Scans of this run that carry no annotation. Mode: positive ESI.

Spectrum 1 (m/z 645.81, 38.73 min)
MZ, Int.
313.2733, 100
175.1328, 41
314.2768, 28
157.1221, 15
233.1743, 14
261.2215, 10
257.2474, 8
239.2363, 6
299.0615, 6
285.0089, 5
355.0704, 4
307.2628, 4
315.2783, 4
174.0721, 4
291.2159, 4
159.1376, 3
234.1777, 3
362.1375, 3

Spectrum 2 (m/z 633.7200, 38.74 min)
MZ, Int.
353.2660, 100
227.2005, 60
171.1380, 42
199.1693, 34
304.2608, 31
175.1329, 27
354.2664, 17
157.1224, 11
233.1746, 10
309.2789, 5
305.2638, 4
313.2721, 4
285.0101, 3
176.1362, 3
133.0862, 3
354.3020, 3
299.0617, 3
291.2166, 3

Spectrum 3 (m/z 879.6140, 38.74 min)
MZ, Int.
419.1174, 100
475.1438, 46
385.2033, 29
266.0884, 26
420.1202, 23
457.1328, 23
385.7048, 15
275.0937, 13
417.1227, 12
476.1468, 11
445.1331, 11
313.2734, 11
493.1541, 10
310.9507, 10
239.2369, 8
639.3365, 7
401.1065, 7
458.1352, 6

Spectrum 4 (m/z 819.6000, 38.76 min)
MZ, Int.
350.2574, 100
231.1427, 40
350.7589, 33
313.2734, 24
175.1329, 21
387.2422, 18
355.0690, 15
299.0611, 13
233.1746, 10
285.0096, 10
313.2052, 9
307.2629, 9
416.2227, 6
223.0487, 5
359.0282, 5
363.9396, 5
329.1770, 5
356.0688, 5

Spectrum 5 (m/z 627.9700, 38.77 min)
MZ, Int.
282.2789, 100
355.0697, 66
285.0094, 60
313.2735, 56
227.2004, 54
299.0613, 41
247.2419, 35
265.2524, 34
359.0282, 29
223.0635, 27
175.1329, 24
356.0703, 22
225.0428, 18
239.2367, 15
286.0094, 15
357.0673, 11
135.1169, 11
157.1224, 11

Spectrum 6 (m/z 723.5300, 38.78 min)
MZ, Int.
227.2004, 100
171.1379, 78
228.2039, 16
172.1412, 9

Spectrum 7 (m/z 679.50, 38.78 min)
MZ, Int.
313.2735, 100
239.2368, 30
314.2767, 25
227.2005, 11
171.1379, 9
257.2473, 7
240.2398, 6
350.2583, 4
315.2795, 3
231.1431, 3
221.2262, 3

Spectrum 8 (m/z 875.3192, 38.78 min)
MZ, Int.
313.2735, 100
233.1746, 98
355.0694, 40
299.0613, 36
285.0102, 32
307.2630, 31
291.2163, 28
679.4651, 28
795.5448, 28
853.5853, 27
621.4193, 25
737.5063, 24
416.2235, 22
434.2338, 22
227.2010, 22
563.3791, 21
328.1805, 21
329.1764, 19

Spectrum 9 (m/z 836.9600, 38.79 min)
MZ, Int.
371.2640, 100
313.2736, 84
373.2536, 50
175.1330, 50
223.1541, 49
372.2665, 34
355.0695, 30
233.1744, 27
342.2692, 22
207.0713, 21
573.4667, 21
239.2370, 17
342.7698, 17
285.0089, 16
314.2773, 14
363.9406, 14
299.0625, 12
391.2633, 12

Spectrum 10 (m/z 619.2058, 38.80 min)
MZ, Int.
175.1329, 100
233.1746, 42
313.2333, 30
313.2726, 23
318.9199, 14
355.0695, 13
299.0620, 13
176.1364, 11
393.2012, 11
307.2627, 10
291.2173, 9
285.0093, 9
314.2762, 8
184.0735, 7
271.2261, 7
309.2266, 7
173.1172, 6
227.2000, 6

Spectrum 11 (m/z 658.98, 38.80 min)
MZ, Int.
313.2734, 100
239.2368, 22
175.1330, 16
657.4538, 12
257.2473, 12
233.1747, 8
157.1223, 6
137.1325, 4
227.2007, 4
221.2256, 3
231.0629, 3
307.2625, 2
151.1480, 2
355.0703, 2
291.2147, 2
299.0613, 2

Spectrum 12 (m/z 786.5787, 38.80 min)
MZ, Int.
227.2005, 100
171.1380, 70
313.2735, 57
175.1330, 50
355.0695, 36
285.0097, 24
233.1747, 24
228.2037, 22
255.2318, 18
307.2628, 18
299.0616, 18
197.0597, 17
359.0284, 16
356.0700, 13
329.1764, 12
172.1414, 10
310.1594, 9
357.0687, 9

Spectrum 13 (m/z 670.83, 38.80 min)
MZ, Int.
227.2004, 100
371.2642, 39
175.1330, 35
149.0233, 22
233.1746, 18
313.2732, 17
299.0615, 16
355.0693, 16
283.2628, 15
285.0094, 13
157.1224, 13
223.1538, 12
307.2630, 9
207.0713, 9
359.0282, 9
372.2669, 7
300.0622, 5
239.2369, 5

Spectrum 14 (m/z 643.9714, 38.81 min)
MZ, Int.
313.2735, 100
314.2765, 26
233.1745, 24
261.2209, 12
257.2471, 8
307.2625, 7
299.0612, 6
239.2357, 5
234.1776, 3
291.2155, 3
355.0686, 3
315.2799, 2
262.2243, 2
309.2252, 2
231.0623, 2

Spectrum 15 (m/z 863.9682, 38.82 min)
MZ, Int.
233.1745, 100
313.2734, 100
355.0694, 46
299.0618, 40
285.0110, 29
291.2162, 26
363.2328, 25
307.2625, 23
314.2769, 22
363.9404, 20
239.2371, 20
234.1779, 19
533.3578, 17
227.2002, 17
359.0265, 16
356.0695, 14
405.2149, 12
329.1781, 12

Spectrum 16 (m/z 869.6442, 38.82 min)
MZ, Int.
233.1745, 100
313.2736, 59
355.0690, 28
291.2165, 25
299.0610, 19
285.0088, 17
621.4173, 16
737.5068, 16
563.3775, 16
795.5422, 16
359.0286, 16
283.2620, 16
679.4549, 16
234.1779, 14
239.2370, 13
227.2007, 13
307.2625, 12
314.2758, 12

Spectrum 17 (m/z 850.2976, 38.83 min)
MZ, Int.
313.2734, 100
402.2158, 40
310.1587, 22
239.2368, 16
458.2437, 14
233.1748, 10
329.1773, 10
328.1808, 10
384.2057, 7
238.0246, 7
640.4379, 6
308.1664, 6
257.2465, 6
299.0621, 5
355.0692, 5
346.1897, 4
327.1804, 4
314.2764, 4

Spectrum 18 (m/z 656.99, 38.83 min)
MZ, Int.
175.1329, 100
227.2004, 72
581.2428, 63
582.2461, 56
233.1746, 51
525.1799, 42
157.1223, 36
526.1837, 31
228.2038, 29
171.1380, 23
350.2578, 22
313.2734, 19
231.1420, 18
583.2490, 16
172.1413, 14
393.0861, 14
337.0233, 13
307.2631, 13

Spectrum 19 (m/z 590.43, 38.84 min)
MZ, Int.
309.2784, 100
175.1330, 94
313.2733, 50
233.1747, 40
411.3623, 26
299.0612, 25
379.2164, 23
355.0692, 23
285.0092, 21
307.2631, 18
282.2791, 16
310.2794, 15
381.2144, 15
447.1125, 13
473.1277, 13
227.2005, 12
314.2768, 11
310.3128, 11

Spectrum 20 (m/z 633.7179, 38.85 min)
MZ, Int.
227.2004, 100
353.2657, 56
175.1329, 15
304.2607, 15
199.1692, 13
354.2682, 11
233.1745, 7
228.2036, 6
313.2736, 3
305.2652, 2
291.2164, 2

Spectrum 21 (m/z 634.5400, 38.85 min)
MZ, Int.
227.2005, 100
171.1380, 78
353.2658, 37
175.1328, 13
228.2038, 13
199.1692, 12
304.2607, 11
354.2685, 8
172.1413, 7
157.1222, 5
233.1746, 4
133.0859, 3
581.2418, 2

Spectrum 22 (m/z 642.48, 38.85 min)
MZ, Int.
175.1329, 100
313.2733, 91
157.1223, 43
233.1746, 36
261.2208, 19
133.0859, 17
314.2763, 14
159.1380, 10
355.0694, 9
299.0603, 9
176.1363, 9
307.2624, 8
291.2165, 8
621.4194, 7
257.2480, 7
227.1996, 7
285.0092, 7
234.1766, 6

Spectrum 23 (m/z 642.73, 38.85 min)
MZ, Int.
175.1329, 100
313.2734, 77
157.1223, 41
233.1745, 37
261.2209, 18
133.0860, 18
314.2766, 17
176.1363, 10
307.2622, 8
159.1381, 8
299.0620, 8
355.0691, 7
291.2166, 7
227.2003, 7
621.4183, 6
285.0092, 6
255.2313, 6
173.1173, 5

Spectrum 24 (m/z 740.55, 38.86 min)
MZ, Int.
227.2004, 100
171.1379, 79
228.2038, 15
172.1412, 9

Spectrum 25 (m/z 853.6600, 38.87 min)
MZ, Int.
313.2736, 100
402.2167, 42
405.2145, 36
403.2159, 28
329.1777, 28
314.2768, 21
239.2369, 20
310.1594, 15
328.1805, 14
387.2039, 14
461.2408, 12
238.0245, 11
241.0214, 10
385.2038, 10
407.2100, 9
347.1884, 9
458.2433, 9
311.1648, 8

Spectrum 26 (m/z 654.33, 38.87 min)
MZ, Int.
227.2005, 100
171.1380, 78
581.2428, 20
228.2039, 19
525.1806, 12
199.1694, 11
172.1413, 10
582.2454, 8
175.1329, 7
526.1840, 4
393.0853, 3
233.1749, 3
157.1223, 3
337.0230, 2
637.3033, 2

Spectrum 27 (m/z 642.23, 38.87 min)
MZ, Int.
175.1329, 100
313.2733, 69
233.1748, 45
157.1223, 44
261.2209, 24
133.0860, 19
176.1362, 12
227.2002, 11
314.2761, 11
299.0604, 8
255.2312, 8
505.3338, 8
307.2623, 8
159.1378, 8
563.3755, 8
291.2164, 7
257.2467, 4
285.0094, 4

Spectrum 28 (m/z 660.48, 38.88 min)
MZ, Int.
313.2733, 100
239.2367, 21
314.2765, 16
257.2472, 12
137.1325, 4
175.1329, 4
240.2400, 3
221.2264, 3
165.1638, 2

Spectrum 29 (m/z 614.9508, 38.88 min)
MZ, Int.
282.2789, 100
247.2419, 59
265.2524, 50
283.2823, 49
248.2449, 26
266.2556, 24
313.2737, 18
175.1328, 13
227.2002, 11
177.1640, 10
191.1794, 9
314.2769, 9
284.2886, 8
233.1743, 6
170.1538, 5
267.2590, 4
212.2006, 4
205.1948, 4

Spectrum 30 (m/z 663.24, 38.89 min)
MZ, Int.
313.2734, 100
314.2767, 28
239.2368, 22
257.2473, 12
175.1328, 9
240.2399, 6
137.1326, 5
315.2796, 4
157.1220, 3
233.1745, 3
402.2173, 3
221.2261, 3
258.2505, 3
328.1804, 2
405.2151, 2
151.1479, 2
165.1641, 2
329.1787, 2

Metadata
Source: Theonella swinhoei
MS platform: Q Exactive
Study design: Extracts of Theonella swinhoei (white chemotype) sponges from Israel and Japan were analysed by LC-MS to study production of theonellamide peptides. Runs cover whole sponge, separated cell fractions and different extraction or acquisition settings.
Preparation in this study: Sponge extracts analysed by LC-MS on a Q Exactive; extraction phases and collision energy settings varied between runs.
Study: Theonella swinhoei (white chemotype)
